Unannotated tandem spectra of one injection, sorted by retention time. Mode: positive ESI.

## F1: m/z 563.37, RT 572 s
563.34	999
226.95	407
430.91	288
362.93	263
294.93	113
425.14	112
560.39	93
517.29	81
288.92	79
561.40	79
158.96	73
170.13	67
381.25	64
468.57	63
530.29	63
224.92	61
426.74	60
519.38	60
428.88	57
521.25	56
561.13	56
236.01	55
516.29	55
247.35	53
467.56	53
492.87	53
525.86	53
355.13	52
495.30	52
497.34	52
235.13	49
484.35	49
550.37	49
363.87	48
439.61	48
483.34	48

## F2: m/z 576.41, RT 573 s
576.38	999
573.40	145
226.95	112
235.13	108
158.97	102
210.12	96
576.63	93
442.87	89
424.91	81
545.79	81
558.37	81
337.17	77
215.05	74
504.55	74
574.41	74
453.40	71
511.16	68
243.65	66
282.86	66
388.84	66
273.22	65
576.09	65
488.80	63
505.35	63
507.85	63
430.90	62
362.35	60
451.28	59
540.78	59
576.58	59
566.39	57
286.02	56
371.17	56
349.20	54
493.11	54
506.76	53

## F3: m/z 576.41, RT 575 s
576.38	999
574.41	105
395.75	60
442.87	59
535.35	49
576.56	46
284.29	45
573.40	45
507.14	43
541.44	42
565.93	42
435.28	41
573.91	41
576.28	41
251.21	40
533.83	40
231.11	39
380.28	39
159.12	38
295.12	38
235.13	38
311.17	36
362.30	36
443.89	36
226.95	35
232.13	35
458.85	35
282.82	34
288.92	34
317.17	34
483.06	33
498.83	33
539.33	33
332.26	32
385.18	32
437.28	32

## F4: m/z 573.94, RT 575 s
226.95	999
205.12	662
447.30	638
297.20	626
573.91	626
572.01	554
435.29	542
347.15	517
540.36	517
507.13	505
288.92	493
438.19	481
573.55	481
195.11	469
409.20	469
217.13	457
246.18	457
314.24	457
572.40	457
197.97	445
279.20	445
298.16	445
365.01	445
292.10	433
300.89	433
462.81	433
480.79	433
503.27	433
571.41	409

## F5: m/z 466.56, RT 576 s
466.53	999
466.32	21
217.44	20
424.60	18
463.30	18
464.36	18
214.25	17
381.38	16
126.75	16
191.94	16
400.23	15
303.89	14
242.92	14
312.38	14
345.44	14
466.82	14
262.44	14
271.32	14
272.82	14
235.13	13
362.93	13
283.21	13
449.52	13
466.37	13
195.01	13
434.09	13
144.07	12
273.16	12
288.92	12
300.85	12
429.39	12
214.18	12
98.31	12
158.96	12
242.28	12
365.01	12

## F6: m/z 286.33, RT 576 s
286.31	999
284.29	146
268.30	100
186.01	96
284.33	91
116.97	84
249.04	84
246.00	80
118.69	78
202.09	78
220.93	77
251.23	77
157.76	75
254.68	75
225.12	69
204.00	68
108.88	66
239.15	66
91.33	64

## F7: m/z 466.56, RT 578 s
466.53	999
466.33	32
226.96	30
264.07	24
466.82	24
351.71	23
151.15	21
214.25	21
134.98	19
340.96	19
357.05	19
381.23	19
417.90	18
466.73	18
333.46	18
459.84	18
299.16	17
425.16	17
341.24	17
157.08	17
361.21	17
464.31	17
464.43	17
353.24	16
466.67	16
241.27	16
362.11	16
298.72	15
371.81	15
401.27	15
135.06	14
169.08	14
355.24	14
188.10	14
399.24	14
447.46	14

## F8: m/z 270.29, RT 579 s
270.28	999
193.09	57
140.11	54
72.13	48
215.14	48
225.06	47
185.40	46
154.16	45
240.18	44
243.56	44
270.21	43
132.98	42
233.85	42
112.08	38
205.12	38
158.96	37
165.05	37
213.89	37
202.90	35
193.31	34
270.64	34
155.12	33

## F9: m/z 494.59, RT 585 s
494.56	999
226.95	117
492.55	102
288.92	85
206.78	62
460.42	60
330.77	59
49.46	58
242.29	56
413.25	56
426.81	56
362.93	55
433.34	55
489.80	55
494.31	55
330.24	54
412.32	54
433.22	54
234.80	52
261.91	52
492.51	52
209.07	51
359.13	51
399.23	51
492.40	51
494.23	51
226.08	49
449.32	49
158.96	46
369.23	46
427.88	46
455.34	46
484.14	46

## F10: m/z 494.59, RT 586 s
494.56	999
226.95	113
288.92	82
391.19	63
492.57	60
271.32	55
336.67	54
294.93	53
472.80	50
367.23	49
492.54	47
457.27	45
474.06	45
356.25	41
187.08	40
259.79	40
457.00	40
158.96	39
289.91	39
416.23	39
425.15	39

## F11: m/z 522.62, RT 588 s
522.59	999
488.33	122
491.34	71
520.58	71
518.15	63
417.45	62
107.97	60
367.22	58
270.32	56
499.32	54
224.06	52
252.88	52
447.17	47
317.90	44
218.13	43
271.31	43
520.90	43
431.69	42
119.30	41
184.89	41
386.18	41
151.07	40
453.76	40
520.36	40
519.29	38
320.86	37
489.32	35
388.86	33
522.25	31
522.34	29

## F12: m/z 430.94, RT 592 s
226.95	999
158.96	204
294.93	188
227.95	159
307.17	119
429.26	111
431.31	109
429.31	100
365.11	99
184.89	97
428.30	95
431.27	88
199.02	86
126.98	85
377.15	83
146.98	80
362.93	78
201.12	76
234.78	76
393.01	76
428.72	76
104.71	74
159.11	73
333.28	71
123.08	69
256.22	69
320.86	69
415.34	69
252.87	67
298.97	67
98.20	66
175.09	66
271.20	64
311.19	64
312.30	64
131.10	62

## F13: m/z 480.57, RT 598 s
480.55	999
413.26	47
441.33	46
464.52	42
453.77	36
371.17	35
450.25	34
480.89	31
480.75	30
254.29	29
301.22	29
238.82	29
415.16	29
165.13	28
226.95	28
382.14	28
395.24	28
257.30	27
258.28	27
438.35	27
446.32	27
457.76	27
284.82	26
232.13	26
171.05	25
432.78	25
439.17	25
480.30	25
172.89	25
391.04	25
422.50	25
115.05	24
478.34	24
349.23	23
480.39	23
290.91	23

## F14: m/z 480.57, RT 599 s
480.55	999
413.27	49
480.67	35
291.11	31
362.69	29
364.86	29
137.13	28
189.13	28
233.34	28
330.71	26
302.83	26
421.37	26
153.07	25
274.15	25
366.21	25
414.97	25
417.97	25
444.79	25
444.32	24
411.12	24
320.86	23
59.67	23
331.27	23
480.23	23
473.70	22
248.13	22
479.05	22
291.32	21
445.28	20
184.07	20
226.95	20
277.17	20
479.00	20
480.38	20

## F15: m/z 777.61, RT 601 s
777.56	999
226.95	260
430.91	140
158.96	116
393.30	100
711.10	99
439.24	97
774.88	93
149.10	82
206.04	82
268.12	79
106.96	77
324.29	77
643.44	77
371.16	76
251.13	73
308.13	73
174.92	72
319.17	72
406.49	72
132.37	70
496.21	69
494.57	66
629.42	66
413.27	65
447.08	65
523.60	65
116.83	63
305.20	62
202.09	60
640.80	60
775.48	60
775.88	60
206.64	59
281.95	59
208.24	57

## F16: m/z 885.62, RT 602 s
495.30	999
496.30	574
413.26	314
226.95	188
494.56	142
497.31	121
882.60	82
414.27	78
498.90	78
566.93	68
885.45	64
415.27	62
58.74	61
384.69	61
566.90	61
231.21	58
652.91	58
831.29	58
882.65	58
313.85	57
302.14	54
343.48	54
492.54	54
513.33	53
301.14	51
630.43	51
730.49	51
359.00	49
793.26	49
466.53	48
493.55	48
507.32	48
593.83	48
400.91	47
419.21	47
498.80	47

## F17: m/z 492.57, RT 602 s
492.54	999
473.32	953
474.32	605
288.92	586
305.13	586
492.42	559
485.90	550
453.30	513
489.83	504
461.34	495
413.27	467
189.62	458
452.42	458
425.20	440
454.08	431
407.07	422
417.26	412
490.36	412
361.18	403
121.66	394
306.08	394
481.71	394
250.07	385
252.18	385
466.20	385
488.92	385
168.09	376
183.18	367
191.11	367
389.68	367
414.27	367
487.71	367
117.06	358
362.20	348
408.24	348
226.95	339

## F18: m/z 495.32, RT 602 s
495.30	999
495.57	127
226.95	76
492.55	34
158.96	33
255.12	32
141.01	31
241.03	31
254.34	29
425.22	29
379.18	25
227.95	24
362.93	24
495.47	24
383.48	23
495.63	23
288.92	23
315.80	22
104.74	22
162.57	22
427.99	22
298.16	21
357.84	21
493.55	21
175.96	21
475.35	21
124.94	20
201.18	20
379.88	20
121.06	20
242.28	19
418.33	19
281.79	19
424.89	19
469.96	19
495.20	19

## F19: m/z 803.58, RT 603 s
413.26	999
414.27	327
226.95	125
495.30	51
803.53	49
301.14	45
498.90	45
302.14	43
468.84	37
413.14	33
311.95	32
336.93	32
569.32	32
261.16	31
295.16	30
430.93	30
732.84	29
415.27	28
97.33	27
421.89	27
467.54	27
733.55	27
348.80	26
376.89	26
158.96	26
189.01	26
413.36	26
361.12	25
382.85	25
152.96	24
378.30	24
423.77	24
281.14	24
303.15	24
412.41	24
466.53	24

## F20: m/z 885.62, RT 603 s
495.30	999
494.57	360
413.27	338
495.56	259
496.30	223
885.58	210
362.93	177
226.95	168
414.27	164
50.00	126
481.56	115
70.87	113
493.55	113
360.16	108
415.27	106
672.73	106
740.79	106
882.59	106
376.97	104
166.06	97
425.07	97
523.39	95
730.81	95
171.03	93
453.40	93
543.40	93
499.17	91
883.66	91
302.14	88
320.87	88
430.92	88
450.80	88
602.25	88
733.57	88
536.33	86
580.83	86

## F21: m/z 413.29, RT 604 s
413.27	999
109.10	121
301.14	87
411.31	78
411.47	55
371.16	51
410.48	41
372.16	32
112.12	30
127.12	27
411.39	27
378.26	25
267.27	24
291.31	24
319.09	24
285.28	23
393.36	23
115.07	22
361.55	22
110.11	22
175.96	22
287.05	22
396.37	22
315.89	21
259.13	21
301.10	21
373.15	21
363.07	20
123.11	20
225.16	20
200.15	19
217.39	19
371.22	18
375.09	18
382.32	18
399.31	18

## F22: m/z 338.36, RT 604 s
338.34	999
303.30	225
321.32	206
298.32	122
211.63	103
304.32	101
125.13	97
184.18	95
301.52	93
291.15	92
135.71	88
163.15	88
290.13	88
215.44	86
241.23	86
74.07	84
97.06	84
170.15	84
181.16	84
183.48	84
299.20	84
322.31	84
64.20	82
254.25	82
142.12	80
215.91	80
97.10	76
139.11	76
274.12	76
121.10	74
126.10	74
265.25	74
282.28	74
303.34	71
336.35	71
123.12	69

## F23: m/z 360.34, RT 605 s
360.32	999
226.95	654
158.96	401
275.11	114
282.15	112
334.27	112
358.15	110
163.84	104
229.96	104
196.23	99
295.11	99
227.96	97
250.89	97
358.19	97
358.22	97
159.97	95
295.19	95
198.97	93
147.11	91
288.95	91
357.98	91
90.98	86
112.90	86
131.60	86
235.13	86
264.92	86
313.91	86
209.69	84
135.07	82
229.29	78
325.31	78
351.28	78
252.87	76

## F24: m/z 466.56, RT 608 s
466.53	999
466.32	85
398.47	46
308.07	43
128.95	40
350.83	40
353.64	39
269.09	37
285.78	37
184.89	37
214.26	36
413.09	36
332.09	34
466.81	34
91.23	34
212.02	33
419.17	32
423.26	32
285.12	30
424.44	30
250.47	30
252.87	30
282.88	30
466.48	30
390.35	29
278.16	28
427.29	28
164.07	27
242.28	25
466.67	21

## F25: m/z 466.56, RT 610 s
466.53	999
466.32	140
158.96	64
226.95	49
466.37	42
86.21	30
184.89	30
374.82	27
429.07	27
385.13	27
466.82	27
352.80	26
396.53	26
286.09	26
176.06	25
332.82	25
430.91	25
466.94	25
428.30	25
401.00	24
242.28	24
259.08	24
97.70	23
214.25	23
366.19	23
398.48	23
449.41	23
466.27	23
466.68	22
252.20	22
309.14	22
404.67	22
166.09	21
464.28	21
329.23	20
459.29	20

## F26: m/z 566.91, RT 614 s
362.93	999
226.95	827
430.91	607
294.94	245
158.97	197
565.40	149
456.83	125
222.99	115
352.82	113
79.95	104
563.65	98
205.34	90
466.55	90
532.86	86
431.92	82
424.37	81
112.96	79
90.98	77
305.18	77
563.40	77
214.16	75
239.12	75
407.23	75
532.36	75
280.88	73
283.97	73
530.53	73
564.60	73
563.87	72
207.10	70
385.23	68
358.10	66
361.19	66
379.26	66
434.98	66
524.52	66

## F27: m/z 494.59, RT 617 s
494.57	999
226.95	326
492.55	133
494.62	88
158.96	63
188.93	53
379.81	53
137.75	49
214.15	49
270.32	49
158.07	48
271.35	47
425.12	46
268.29	44
452.99	44
348.83	43
492.00	43
242.85	41
454.31	41
455.11	41
455.40	40
326.87	39
233.18	37
294.94	37
384.90	37
494.50	37
428.82	36
492.31	35
492.45	35
242.29	34
491.41	32
492.41	29

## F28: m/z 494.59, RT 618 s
494.57	999
226.95	103
362.93	51
453.80	44
492.55	41
425.22	30
492.33	27
492.28	26
491.27	25
310.94	25
214.19	22
396.43	22
306.28	21
59.25	20
410.21	20
494.20	20
414.26	20
171.14	19
494.28	19
117.07	18
277.17	18
342.37	18
385.25	18
471.79	18
494.36	18
446.79	17
463.33	17
292.76	17
305.50	17
358.72	17
360.87	17
455.81	17
466.79	17
243.28	16
320.86	16
430.22	16

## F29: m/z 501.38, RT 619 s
501.35	999
226.95	330
158.96	199
362.93	143
499.37	143
430.91	113
311.14	105
227.95	104
111.97	79
294.94	79
50.60	66
364.93	66
184.89	65
288.92	64
47.31	62
146.27	62
127.28	61
223.63	59
305.25	59
499.17	59
78.89	56
150.13	56
228.96	55
383.29	53
415.25	52
457.27	52
243.95	51
277.18	46
159.14	45
320.87	42

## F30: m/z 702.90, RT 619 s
226.95	999
430.91	470
158.96	226
431.91	155
566.89	136
700.48	119
355.15	115
375.66	113
461.25	111
361.42	102
698.03	102
566.80	100
685.43	100
698.72	96
291.15	94
377.17	94
582.86	92
78.83	90
498.90	90
462.85	88
228.95	86
241.12	86
362.93	86
406.91	86
443.88	86
699.01	86
295.94	84
299.13	84
345.17	84
586.39	84
127.51	82
351.21	82
294.14	79
600.65	79
465.22	77
518.11	77

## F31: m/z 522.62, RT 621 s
522.60	999
320.87	48
487.27	48
388.85	47
389.86	33
489.27	30
252.88	29
520.58	27
385.22	27
451.29	26
488.27	25
488.49	25
456.84	24
285.00	23
273.18	23
430.91	22
487.31	22
520.24	22
322.87	22
413.81	21
267.12	20
520.31	20
290.14	20
475.53	20
502.39	20
236.05	19
238.14	19
298.35	19
321.86	19
352.80	19
413.26	19
441.33	19
444.20	19
460.88	19
184.89	18
318.87	18

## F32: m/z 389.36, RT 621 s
389.34	999
157.12	49
389.22	46
252.87	44
348.18	44
387.29	40
198.89	37
351.10	37
149.02	36
160.97	35
346.37	35
364.11	35
322.87	34
386.31	32
387.26	32
389.25	32
331.26	31
383.01	31
184.88	26

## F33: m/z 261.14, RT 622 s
261.13	999
190.00	79
123.37	78
222.91	70
259.28	65
261.19	54
259.02	49

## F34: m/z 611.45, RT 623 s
611.42	999
576.39	63
362.92	61
611.30	47
576.89	43
609.61	35
509.32	35
608.94	34
581.43	32
336.94	30
609.40	28
580.45	28
609.03	28
611.10	28
611.77	28
608.17	27
492.98	25
542.37	25
609.70	25
184.89	25
457.84	24
608.42	24
472.89	24
609.10	24
611.55	24
592.37	23
607.43	23
446.88	23
550.09	23
608.76	23
611.68	23
196.25	22
498.32	22
611.82	22
115.11	22
200.96	22

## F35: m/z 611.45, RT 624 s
611.42	999
226.95	91
609.44	65
320.87	50
472.94	41
609.39	38
355.19	36
424.76	35
336.92	35
607.89	35
200.95	34
608.77	34
294.95	33
272.85	33
498.30	33
527.15	32
227.95	30
115.11	30
158.13	30
158.96	30
608.88	30
288.94	29
499.29	29
563.92	29
603.89	29
174.94	28
608.37	28
611.81	28
243.18	28
472.90	27
545.36	27
535.33	27
117.09	26
443.38	26
475.26	26
499.34	26

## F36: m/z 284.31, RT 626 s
284.29	999
266.28	38
119.09	33
284.33	33
208.94	27
83.10	27
210.88	27
65.08	26
218.92	24
202.90	22
268.30	22
80.12	20
113.60	20
187.09	20
238.25	20
284.19	20
215.89	19
284.23	19
56.49	19
217.92	19
265.18	19
265.27	19
282.28	19
205.15	19
233.89	19
97.12	18
148.93	18
192.76	18
277.10	18
89.51	17
227.14	17
241.19	17
253.17	17
243.23	17
207.50	16
93.07	16

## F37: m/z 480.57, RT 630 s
480.55	999
441.31	36
480.32	32
480.63	31
371.18	20
477.33	19
379.32	19
480.89	19
373.01	18
463.39	18
284.32	17
323.72	17
445.33	17
300.86	17
478.22	16
243.94	16
310.35	16
371.45	16
473.50	16
209.53	16
478.41	16
226.95	15
343.14	15
397.28	15
415.49	15
423.98	15
385.83	15
412.86	15
444.81	14
448.40	14
455.31	14
301.23	14
399.24	14
440.37	14
193.08	13
207.09	13

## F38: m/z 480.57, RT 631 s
480.55	999
158.97	39
480.63	35
233.11	30
419.69	28
250.13	25
160.24	25
453.16	24
46.50	23
344.39	23
478.80	23
163.94	23
310.89	23
279.19	22
461.76	21
213.16	21
478.53	21
380.89	20
441.31	20
256.30	20
447.31	20
243.94	19
480.73	19
339.15	19
369.57	19
405.59	19
121.32	18
452.52	18
438.17	18
442.30	18
286.30	17
382.31	17
254.28	17

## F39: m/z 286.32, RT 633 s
286.31	999
284.30	853
75.73	76
132.00	72
240.23	68
182.38	62
94.84	59
177.13	57
243.88	55
80.56	54
251.90	54
278.91	54
283.62	54
220.93	53
266.28	51
171.03	50
263.89	50
74.55	48
115.11	47
165.26	47
246.88	47
262.77	47
284.25	47
156.13	46
254.29	44
66.56	43
216.88	43
203.09	42
268.30	37

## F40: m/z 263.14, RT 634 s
261.13	999
263.12	414
263.16	113
261.02	88
110.87	73
83.80	61
88.41	60
242.87	60
55.67	55
171.37	53
261.24	50
250.14	48
260.48	48
184.44	45
251.91	45
55.57	41
263.09	38

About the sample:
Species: Cyanobacteria
MS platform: maXis
Preparation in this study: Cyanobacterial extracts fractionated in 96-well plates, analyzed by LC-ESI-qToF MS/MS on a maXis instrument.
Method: LC-ESI-qToF MS/MS, maXis
Project: Cyanobacteria
